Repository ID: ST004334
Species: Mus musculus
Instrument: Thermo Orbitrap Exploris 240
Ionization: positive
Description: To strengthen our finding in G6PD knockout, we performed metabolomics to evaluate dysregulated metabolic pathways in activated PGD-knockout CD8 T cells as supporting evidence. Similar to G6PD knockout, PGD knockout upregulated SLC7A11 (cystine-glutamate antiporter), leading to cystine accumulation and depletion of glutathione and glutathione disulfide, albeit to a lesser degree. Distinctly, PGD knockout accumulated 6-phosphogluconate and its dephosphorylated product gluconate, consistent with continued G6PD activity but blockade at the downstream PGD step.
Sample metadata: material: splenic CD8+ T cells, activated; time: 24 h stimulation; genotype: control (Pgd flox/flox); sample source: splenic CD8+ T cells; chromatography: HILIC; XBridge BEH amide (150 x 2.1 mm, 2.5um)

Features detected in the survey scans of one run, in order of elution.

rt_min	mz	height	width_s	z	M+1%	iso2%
11.15	205.074	7.7e4	17	-	-	-
11.16	205.073	8.6e4	14	-	-	-
11.18	269.039	1.2e5	9	-	-	-
11.20	132.102	6.9e5	16	-	-	-
11.20	247.057	3.4e5	9	1	5	4
11.20	183.112	2.9e5	17	1	6	-
11.20	162.076	5.4e4	27	-	-	-
11.22	202.078	5.4e5	15	-	-	-
11.22	204.056	2.8e5	27	1	21	-
11.22	325.088	2.7e5	11	1	10	6
11.22	261.144	1.7e5	9	1	9	-
11.22	386.146	1.0e5	17	-	-	-
11.22	160.108	7.1e4	19	-	-	-
11.24	183.086	1.1e5	16	-	-	-
11.24	291.083	7.6e4	16	-	-	-
11.24	193.063	5.1e4	14	-	-	-
11.24	380.107	4.5e4	12	-	-	-
11.24	283.094	4.1e4	16	2	27	-
11.26	263.061	9.4e4	36	-	-	-
11.26	279.038	4.9e4	37	-	-	-
11.28	198.025	2.8e5	9	-	-	-
11.28	187.107	1.8e5	10	1	6	-
11.30	274.092	7.9e4	8	1	13	-
11.30	314.084	4.7e4	9	-	-	-
11.30	438.976	4.1e4	9	-	-	-
11.32	282.087	1.1e5	19	2	24	-
11.32	195.126	6.0e4	25	-	-	-
11.35	180.086	3.7e5	23	-	-	-
11.35	158.092	2.7e5	18	1	4	-
11.35	290.075	2.0e5	21	-	-	-
11.37	203.042	1.2e5	18	-	-	-
11.37	259.092	4.2e4	11	-	-	-
11.39	204.134	6.3e5	8	-	-	-
11.46	257.575	4.8e4	14	-	-	-
11.51	225.075	4.5e4	10	2	15	-
11.53	202.078	5.1e5	8	-	-	-
11.53	138.052	2.6e5	6	-	-	-
11.55	391.101	6.5e5	35	1	12	-
11.55	219.019	2.6e5	31	-	-	-
11.55	248.149	2.0e5	18	1	7	-
